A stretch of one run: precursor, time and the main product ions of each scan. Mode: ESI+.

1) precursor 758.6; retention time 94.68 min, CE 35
m/z  height
752.6  20
741.4  44
740.4  46
739.8  100
722.6  38
717.0  21
715.8  15
711.1  14
709.8  17
703.7  23
699.9  10
698.2  28
695.0  30
684.6  24
668.1  22
660.5  25
627.8  10
625.2  11
609.4  28
568.5  11
566.5  28
561.7  20
561.0  17
549.4  11
539.5  36
508.6  12
462.4  30
403.6  11
382.1  57
319.3  21
315.8  23
315.1  29
309.5  13
299.2  11
269.8  11
267.3  12

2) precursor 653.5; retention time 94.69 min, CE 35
m/z  height
635.6  100
619.3  3
612.4  1
599.5  4
586.7  1
585.4  2
579.5  2
575.8  1
529.5  2
493.3  2
483.7  1
481.9  2
481.2  2
467.4  2
453.4  2
439.4  3
429.9  2
425.4  5
413.1  1
411.3  2
406.9  6
403.3  8
401.1  1
389.4  9
388.4  2
387.4  2
383.4  3
353.6  1
351.3  2
329.2  1
328.6  1
313.2  2
305.1  3
283.1  1
265.2  5
247.4  2

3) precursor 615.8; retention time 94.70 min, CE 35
m/z  height
615.7  21
598.2  49
597.3  100
583.9  22
579.7  55
573.3  14
572.4  16
569.6  84
557.2  17
555.4  23
548.4  22
541.4  42
537.3  20
535.0  14
531.5  19
527.2  37
510.3  27
507.5  16
501.2  19
499.1  20
494.4  15
485.4  59
434.4  19
411.3  20
382.7  16
377.5  22
373.3  19
355.3  18
335.4  21
311.3  15
309.3  21
308.5  18
283.5  17
278.2  16
255.2  25
220.9  15

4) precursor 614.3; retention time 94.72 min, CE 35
m/z  height
597.3  100
596.4  37
595.7  37
583.6  10
572.5  32
568.9  13
568.0  50
565.6  8
564.9  16
555.2  31
550.4  9
547.3  12
533.4  11
526.5  10
524.3  26
518.5  9
515.3  13
511.1  16
484.3  9
481.5  15
459.4  10
452.3  11
384.4  9
359.0  13
353.3  18
349.5  10
325.2  10
323.1  8
313.6  16
308.6  12
307.4  36
293.3  12
282.1  9
265.1  15
221.2  13
209.3  10

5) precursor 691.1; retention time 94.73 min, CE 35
m/z  height
690.9  20
675.0  17
673.8  22
672.7  100
661.2  17
655.3  27
630.4  36
617.3  13
603.0  24
601.4  12
592.8  11
591.3  22
588.0  21
586.5  11
559.8  29
533.6  15
531.6  11
522.4  13
520.4  14
510.9  19
502.4  18
491.9  17
476.5  13
475.4  15
474.5  17
473.2  12
425.0  11
407.2  16
401.3  18
397.6  12
365.4  26
339.5  14
311.4  21
295.0  23
265.2  18
261.2  11

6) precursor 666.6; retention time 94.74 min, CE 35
m/z  height
650.2  28
649.5  100
625.5  8
621.3  11
610.1  20
607.4  42
601.3  8
593.3  21
579.5  21
560.0  15
551.2  10
549.3  19
547.2  14
535.3  25
519.6  11
507.3  12
505.3  15
497.1  17
495.5  9
469.1  8
465.3  10
461.5  23
453.5  10
445.2  9
434.8  16
407.1  12
405.4  11
401.1  18
397.6  14
384.8  15
359.3  9
321.1  10
311.6  13
284.3  10
279.4  12
265.2  13

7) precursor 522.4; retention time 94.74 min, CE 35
m/z  height
505.4  1
504.5  100
489.6  2
486.8  6
483.0  1
476.6  3
473.1  1
459.4  3
445.4  5
444.2  1
435.3  2
433.6  1
422.5  2
392.2  1
378.3  2
374.3  1
335.3  2
322.1  2
320.2  1
319.4  1
309.1  1
308.3  1
298.4  2
294.1  1
293.0  2
282.4  3
281.1  1
270.4  1
263.9  1
239.3  1
227.4  2
225.9  1
184.0  32
178.7  1
164.9  2
151.1  1

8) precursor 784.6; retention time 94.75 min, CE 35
m/z  height
784.8  28
767.2  22
751.5  33
749.0  48
742.7  23
739.7  24
727.5  22
725.5  68
717.3  26
695.6  46
643.6  31
627.2  22
625.8  63
623.5  39
603.3  27
601.2  32
598.4  25
583.2  48
563.3  100
518.2  25
507.6  39
502.5  28
487.5  47
467.5  25
383.2  39
379.4  41
372.9  21
365.4  24
359.5  21
345.2  30
319.2  25
308.8  32
307.2  44
285.4  40
283.1  38
267.1  36

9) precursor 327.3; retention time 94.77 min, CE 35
m/z  height
311.4  1
310.2  100
309.4  18
300.0  2
297.1  2
292.3  6
282.2  11
280.9  1
268.2  1
250.2  7
249.1  3
228.1  5
227.1  2
225.1  1
214.1  6
213.1  3
200.1  2
182.9  1
179.1  1
172.1  1
165.1  1
156.0  2
155.0  4
145.0  1
144.0  2
142.9  3
142.0  2
130.8  1
130.0  2
129.0  4
123.0  2
111.9  2
110.9  2
109.0  2
98.0  2
96.9  2

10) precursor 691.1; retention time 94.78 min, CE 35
m/z  height
673.6  100
672.7  87
671.8  44
657.8  17
655.3  31
650.0  13
641.4  14
633.8  18
632.7  16
631.5  35
609.1  18
605.0  31
603.1  20
595.3  13
593.3  23
592.5  11
584.1  13
527.1  18
504.3  27
481.3  16
467.5  12
422.5  15
411.3  34
402.0  37
394.3  14
382.5  17
371.0  29
360.3  12
345.9  22
295.4  18
271.2  13
269.1  24
265.5  22
263.3  22
254.7  23
250.8  15

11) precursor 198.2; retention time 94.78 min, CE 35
m/z  height
181.0  6
180.1  30
170.1  5
163.1  18
157.0  5
156.0  6
142.1  6
139.1  11
135.0  15
127.9  25
125.0  16
124.1  7
122.9  8
120.9  49
114.0  24
110.9  29
110.1  7
109.0  14
106.9  42
100.0  24
98.9  5
96.9  100
95.8  6
94.9  37
92.9  36
90.9  5
86.0  17
85.1  14
83.9  5
82.9  83
80.9  54
78.9  22
71.9  13
70.9  13
68.9  44
66.9  17

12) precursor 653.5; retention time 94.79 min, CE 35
m/z  height
636.4  6
635.6  100
625.7  3
621.2  3
618.4  2
611.7  3
607.0  4
603.4  2
599.6  6
567.5  2
537.3  4
533.5  5
523.5  3
493.2  5
487.4  4
477.3  3
447.4  2
443.2  4
431.4  6
403.3  4
393.6  2
391.3  3
389.5  7
387.1  3
383.4  7
369.5  8
357.2  2
355.2  3
351.2  6
335.1  3
310.1  3
307.1  8
265.5  5
263.3  3
215.2  3
166.8  4

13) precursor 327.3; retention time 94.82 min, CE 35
m/z  height
311.1  1
310.2  100
300.2  2
292.3  6
282.4  7
281.8  2
250.2  7
249.3  3
228.2  3
227.1  2
214.2  3
213.2  2
200.1  2
171.0  1
170.0  2
156.0  3
155.1  2
144.0  2
143.0  2
129.9  3
128.9  2
122.8  1
111.9  1
111.0  2
109.0  2
97.0  2

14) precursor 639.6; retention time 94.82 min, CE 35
m/z  height
622.5  100
621.5  70
612.3  34
611.1  12
608.6  7
604.8  10
598.8  7
594.8  17
587.3  9
583.4  8
557.2  6
555.4  13
554.2  7
551.4  13
527.7  8
517.5  11
514.4  10
466.1  16
410.8  7
408.0  13
407.0  9
390.3  86
389.2  47
388.3  19
387.3  21
379.5  6
373.4  16
372.3  19
371.2  27
370.0  9
369.4  7
341.1  7
333.4  12
285.3  8
284.4  9
261.3  6

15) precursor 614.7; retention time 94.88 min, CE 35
m/z  height
597.5  100
596.6  53
579.1  50
578.2  39
577.2  23
572.4  27
568.8  13
568.1  41
565.3  27
561.2  27
556.3  26
555.4  17
553.6  29
546.5  52
537.4  38
532.8  26
531.6  26
524.5  14
521.2  33
478.9  19
458.6  32
439.2  13
437.2  13
433.2  13
429.3  15
423.3  14
403.4  14
393.4  13
381.2  30
379.3  17
371.1  15
333.3  21
327.4  14
307.5  71
298.3  13
265.0  26

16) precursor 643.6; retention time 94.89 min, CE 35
m/z  height
643.5  26
625.7  68
625.0  29
608.6  11
602.1  15
597.3  31
585.5  22
583.6  61
579.3  12
569.4  12
565.1  12
555.5  14
546.2  11
539.6  34
514.2  19
509.6  14
495.3  17
478.5  15
466.2  11
439.1  31
437.3  29
429.2  19
411.3  24
383.3  19
373.4  16
339.2  28
336.5  56
335.4  100
332.2  14
319.3  12
315.3  20
266.9  28
249.0  18
213.2  21
199.3  12
193.1  11

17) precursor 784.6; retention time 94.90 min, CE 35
m/z  height
766.3  100
757.1  28
749.4  25
748.5  27
747.6  27
740.9  22
738.4  48
735.3  72
717.4  53
709.4  28
694.7  24
688.9  63
685.6  23
667.4  46
647.9  26
639.5  29
565.5  31
536.4  34
512.5  21
484.1  11
462.6  22
451.7  10
444.2  15
410.2  35
393.2  27
391.5  29
366.4  12
361.2  23
344.5  34
319.9  11
311.1  17
309.3  24
296.0  14
271.1  45
263.0  16
253.0  30

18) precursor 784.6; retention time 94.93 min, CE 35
m/z  height
767.6  15
766.7  48
765.7  23
764.7  32
748.9  12
738.3  67
735.2  10
726.7  15
724.3  31
722.8  10
712.1  25
696.2  17
658.7  8
611.7  34
591.9  25
575.8  24
572.4  16
535.0  10
522.5  16
516.4  18
502.4  100
461.4  17
459.7  28
435.1  17
432.5  8
425.3  8
421.5  17
419.2  9
404.1  8
401.7  12
356.9  11
347.3  10
317.3  20
283.4  10
277.2  12
237.2  11

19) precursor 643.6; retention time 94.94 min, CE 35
m/z  height
643.6  45
625.9  41
625.2  99
610.8  9
607.1  12
594.7  14
590.8  20
587.5  24
585.4  42
580.4  14
576.4  20
574.9  19
567.4  8
562.3  12
546.9  19
545.5  31
517.6  16
493.6  21
467.4  9
440.3  12
435.1  13
417.3  13
393.4  18
389.4  9
381.5  20
376.4  11
371.8  12
360.2  10
336.4  24
335.4  100
319.2  9
309.2  10
308.4  20
293.0  17
290.9  10
265.9  10

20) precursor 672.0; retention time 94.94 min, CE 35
m/z  height
655.4  27
654.1  41
653.3  100
635.9  21
627.5  8
625.6  17
622.3  7
619.6  10
611.6  14
610.9  15
585.3  12
583.5  9
568.2  10
567.2  6
557.2  16
523.3  6
513.4  7
481.5  11
474.9  9
448.6  6
431.4  10
425.4  7
419.1  9
415.0  7
406.4  6
385.2  8
337.3  9
329.5  8
325.2  9
319.3  6
303.6  11
281.2  11
278.4  10
219.2  14
211.1  15
197.2  9

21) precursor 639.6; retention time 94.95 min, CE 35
m/z  height
623.4  21
622.6  100
621.7  37
612.7  30
611.7  22
608.9  9
605.3  7
604.3  13
599.1  11
596.5  12
594.2  9
590.3  9
588.8  8
573.7  10
554.4  8
539.3  10
535.6  7
442.0  8
409.9  7
408.0  31
407.0  17
390.3  42
389.3  79
388.2  20
387.0  12
376.8  10
372.1  8
371.3  14
369.3  12
354.2  9
346.2  9
333.5  29
327.4  9
296.0  7
273.0  7
206.0  6

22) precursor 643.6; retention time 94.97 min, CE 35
m/z  height
643.6  55
626.3  9
625.3  89
612.0  8
600.8  16
590.5  22
583.7  40
580.9  8
567.7  22
563.0  12
549.4  8
545.6  18
532.6  12
527.2  12
488.3  12
484.3  13
481.1  8
444.7  9
369.4  12
363.2  9
350.2  10
336.4  33
335.5  100
334.3  13
321.3  16
308.6  22
297.1  20
285.4  8
277.4  13
271.2  11
267.2  9
255.1  18
237.5  9
219.3  17
197.0  9
181.1  10

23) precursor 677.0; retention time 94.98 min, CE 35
m/z  height
659.2  46
658.4  100
640.7  50
627.3  10
619.2  47
617.1  13
587.3  10
576.8  23
565.0  12
563.9  42
561.4  17
555.7  11
533.2  12
531.6  18
516.3  12
507.7  18
503.3  22
472.1  12
459.3  11
452.3  15
440.4  11
415.0  11
403.0  13
390.7  12
371.5  15
367.1  10
363.3  15
340.8  11
339.3  11
333.3  12
311.3  11
301.7  16
285.9  12
271.1  16
267.3  12
197.4  14

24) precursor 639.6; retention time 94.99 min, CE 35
m/z  height
622.2  14
621.4  100
611.6  10
579.4  6
565.6  7
560.2  5
553.4  4
549.3  9
513.5  6
493.3  5
491.6  7
463.1  4
407.0  28
390.6  13
389.4  72
387.1  36
377.3  4
375.4  10
371.3  8
369.4  18
355.1  5
349.0  5
336.5  4
331.2  4
307.1  5
303.2  5
302.2  6
275.0  5
271.2  6
257.3  4
251.1  7
249.3  4
243.0  4
237.1  5
205.0  8
203.2  4

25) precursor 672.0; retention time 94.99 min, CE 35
m/z  height
655.3  9
654.5  9
653.4  100
643.9  6
636.4  25
626.9  8
625.5  21
611.2  6
597.3  6
584.2  8
573.7  6
555.1  8
541.5  18
537.0  7
522.5  9
517.3  17
509.2  9
491.2  10
471.6  18
457.3  6
453.3  6
427.3  6
425.4  8
419.3  8
416.3  8
393.4  7
390.9  5
387.5  7
373.6  12
345.2  8
343.7  7
307.2  9
291.3  10
285.4  6
265.1  6
219.2  7

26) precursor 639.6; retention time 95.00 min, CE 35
m/z  height
623.5  22
622.5  100
621.6  48
612.4  27
611.5  33
605.4  8
596.9  8
596.3  8
593.8  8
586.6  8
555.5  9
554.5  7
407.9  37
407.0  39
391.3  10
390.3  31
389.4  42
388.2  20
387.3  23
373.4  10
372.3  8
371.4  10
369.3  19
333.7  8
332.1  7
327.3  7
319.2  9
317.1  8
313.4  8
293.2  7
287.1  6
253.2  7
229.3  7
205.0  6
191.2  9
189.1  11

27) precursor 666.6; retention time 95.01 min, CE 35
m/z  height
650.0  17
649.2  68
648.3  82
635.8  23
634.9  16
630.9  52
617.6  40
615.2  17
610.7  21
608.8  39
607.5  35
603.6  42
601.5  25
597.5  32
591.1  18
583.0  16
576.4  29
564.2  30
550.7  25
515.2  24
466.5  20
464.5  25
418.2  16
417.1  30
414.3  32
410.4  21
357.4  19
356.6  28
351.3  39
334.1  18
313.1  24
311.7  100
310.3  25
277.1  22
265.2  20
251.0  31

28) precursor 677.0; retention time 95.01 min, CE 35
m/z  height
659.7  11
658.8  100
643.1  11
641.0  74
633.2  33
631.0  16
625.0  10
621.6  16
619.5  26
618.8  30
617.7  39
617.0  18
614.6  18
603.2  27
601.7  15
596.7  39
591.4  20
573.8  11
561.3  10
546.0  12
537.4  17
493.2  19
471.5  18
463.5  22
448.6  12
447.4  10
432.2  13
423.2  10
421.3  13
415.9  22
413.3  16
354.6  10
325.3  20
323.2  23
299.2  16
296.4  11

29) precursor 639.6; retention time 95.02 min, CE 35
m/z  height
639.5  7
622.5  9
621.4  100
611.4  23
603.7  7
590.3  4
563.3  7
553.5  16
549.6  5
521.3  8
514.6  5
513.4  4
493.2  7
481.4  6
467.3  6
461.6  5
456.7  5
447.3  7
408.8  4
406.9  66
391.4  9
389.2  88
387.2  31
373.3  4
371.1  11
369.3  13
365.3  6
359.2  10
331.2  4
319.2  6
311.3  5
284.8  8
279.1  11
271.0  14
229.1  4
204.9  8

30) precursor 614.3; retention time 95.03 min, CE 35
m/z  height
600.8  20
597.3  90
596.4  85
595.3  100
592.9  10
590.7  12
584.7  11
578.3  24
573.2  13
572.5  29
568.6  27
567.7  51
547.2  60
540.4  12
535.2  11
532.9  14
525.6  12
523.3  19
507.3  11
481.4  12
461.1  11
434.2  11
426.1  12
411.1  11
405.7  14
395.1  12
381.2  18
367.8  25
350.0  14
323.1  19
311.2  25
308.9  17
307.3  33
265.8  14
265.2  13
224.4  16

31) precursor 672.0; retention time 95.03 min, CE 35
m/z  height
662.4  7
655.1  26
653.5  100
643.1  7
636.1  16
617.8  10
613.4  6
611.6  26
605.5  6
601.4  10
599.3  8
598.3  13
590.5  6
583.4  21
568.5  9
567.3  26
562.2  8
480.5  7
467.5  9
456.1  12
450.6  9
449.2  17
445.3  8
433.3  8
408.5  12
407.3  8
376.0  9
369.1  8
365.2  7
364.2  7
361.4  8
351.5  12
340.3  13
323.7  6
281.1  6
265.4  19

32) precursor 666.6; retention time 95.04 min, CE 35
m/z  height
649.1  100
648.2  58
647.2  8
637.4  19
636.3  18
635.4  12
631.5  51
620.4  17
617.4  11
612.9  10
609.3  8
608.4  9
592.5  19
567.2  17
562.6  16
550.3  9
543.7  13
533.6  10
530.7  7
474.9  7
473.6  8
469.8  15
466.4  10
465.0  13
432.3  11
423.3  8
388.5  8
370.9  10
364.2  10
361.3  8
345.5  9
335.5  13
318.1  12
311.6  8
293.1  8
237.3  10

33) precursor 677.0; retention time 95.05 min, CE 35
m/z  height
659.5  36
658.5  100
649.7  14
645.8  8
641.2  46
630.4  38
619.5  29
617.6  18
616.6  18
614.7  21
605.4  10
590.8  16
589.5  26
577.6  9
571.1  8
561.2  9
557.0  8
547.5  7
543.4  15
527.4  15
501.2  15
461.0  9
427.4  8
425.0  7
399.5  14
391.3  8
375.3  14
369.3  14
348.2  11
344.4  14
323.1  16
321.3  11
274.1  8
263.1  16
255.1  14
195.1  9

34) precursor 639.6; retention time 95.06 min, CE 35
m/z  height
622.4  27
621.4  100
611.4  26
609.9  10
607.3  5
603.1  5
593.6  6
579.7  6
565.5  11
553.2  16
551.3  8
527.5  5
513.4  8
509.2  6
495.7  9
491.6  5
449.2  6
407.4  10
406.7  42
389.3  88
387.3  18
375.2  5
373.1  14
371.2  26
369.3  19
359.2  10
331.3  7
311.2  10
305.3  8
303.2  5
301.2  6
287.1  10
267.5  6
260.7  5
219.0  5
205.0  17

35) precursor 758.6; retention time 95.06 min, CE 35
m/z  height
758.7  11
740.8  100
739.9  89
731.5  12
730.7  15
722.8  13
721.4  30
714.9  12
705.0  30
699.3  39
687.0  11
681.7  12
675.5  23
671.0  12
665.4  12
657.5  10
624.4  15
615.8  20
599.3  15
563.4  11
557.6  25
548.1  10
534.4  17
522.2  39
502.8  16
499.2  20
491.5  12
474.4  10
459.5  11
431.8  22
420.3  23
399.3  27
394.6  11
370.9  10
330.5  13
301.5  15

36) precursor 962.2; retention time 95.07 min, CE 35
m/z  height
944.7  44
944.1  38
918.4  43
917.7  14
903.3  13
901.1  33
887.2  35
880.5  18
857.5  49
787.7  10
783.4  13
745.9  19
741.3  18
735.9  67
731.4  22
729.6  14
711.4  100
709.3  20
697.7  33
657.2  9
647.9  62
641.6  35
637.4  29
621.6  19
597.3  29
593.7  9
592.5  15
548.2  43
543.7  45
541.4  15
523.6  44
503.1  21
443.3  39
405.3  14
337.5  40
277.2  29

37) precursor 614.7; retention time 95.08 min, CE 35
m/z  height
605.6  15
597.6  28
596.9  100
592.9  9
583.3  10
579.3  46
578.1  13
571.7  29
570.5  12
565.3  29
561.2  23
547.2  29
525.5  14
524.6  15
521.1  15
500.2  9
499.5  17
493.4  9
491.4  8
487.4  11
478.4  28
477.0  9
476.2  14
467.2  10
443.2  8
401.2  9
393.4  8
391.3  17
356.7  8
330.5  17
307.4  24
295.3  8
277.2  13
252.3  9
239.2  12
213.3  8

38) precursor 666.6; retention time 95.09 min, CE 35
m/z  height
650.5  17
649.4  100
623.6  14
619.0  9
618.1  17
613.3  21
607.2  15
600.9  9
581.5  10
561.2  11
551.2  32
549.3  31
539.4  8
523.2  13
519.3  28
495.4  10
483.4  13
473.3  18
469.6  10
459.5  22
443.4  8
441.5  20
431.2  20
425.3  14
421.3  15
403.3  9
401.3  11
390.5  15
350.3  8
347.4  10
341.3  19
281.0  11
269.4  10
253.1  11
238.0  11
231.2  12

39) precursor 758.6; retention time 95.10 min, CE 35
m/z  height
741.7  34
740.8  100
740.1  97
727.2  20
723.2  33
720.4  29
712.0  27
708.3  22
699.8  75
673.2  24
666.5  17
654.3  18
625.9  37
616.6  53
608.3  64
602.6  48
590.6  43
575.6  20
519.6  18
518.3  15
506.9  26
503.3  23
502.4  32
499.9  21
496.2  31
492.3  36
485.1  38
460.7  19
427.4  15
415.1  49
409.4  15
351.0  48
341.0  24
321.4  30
265.8  15
241.3  55

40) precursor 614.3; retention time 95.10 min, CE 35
m/z  height
597.4  100
596.4  81
595.6  42
586.5  11
584.6  13
582.4  40
572.8  28
571.9  38
568.6  52
567.8  48
565.2  11
556.0  16
554.6  31
546.5  20
537.1  21
526.3  13
455.3  13
441.3  16
429.3  14
409.2  12
403.9  15
384.2  13
381.3  17
375.1  15
357.3  21
350.9  15
341.3  15
307.6  20
306.3  32
281.3  12
267.2  13
248.9  19
228.1  19
210.4  20
191.0  11
175.9  12

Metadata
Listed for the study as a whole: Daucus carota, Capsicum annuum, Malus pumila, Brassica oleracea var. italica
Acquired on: LTQ-FT (Thermo Fisher Scientific)
Run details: tissue: flesh of fruit; organism: Vitis sp.; isolate: KDRI2022_SE62_KP007
Study: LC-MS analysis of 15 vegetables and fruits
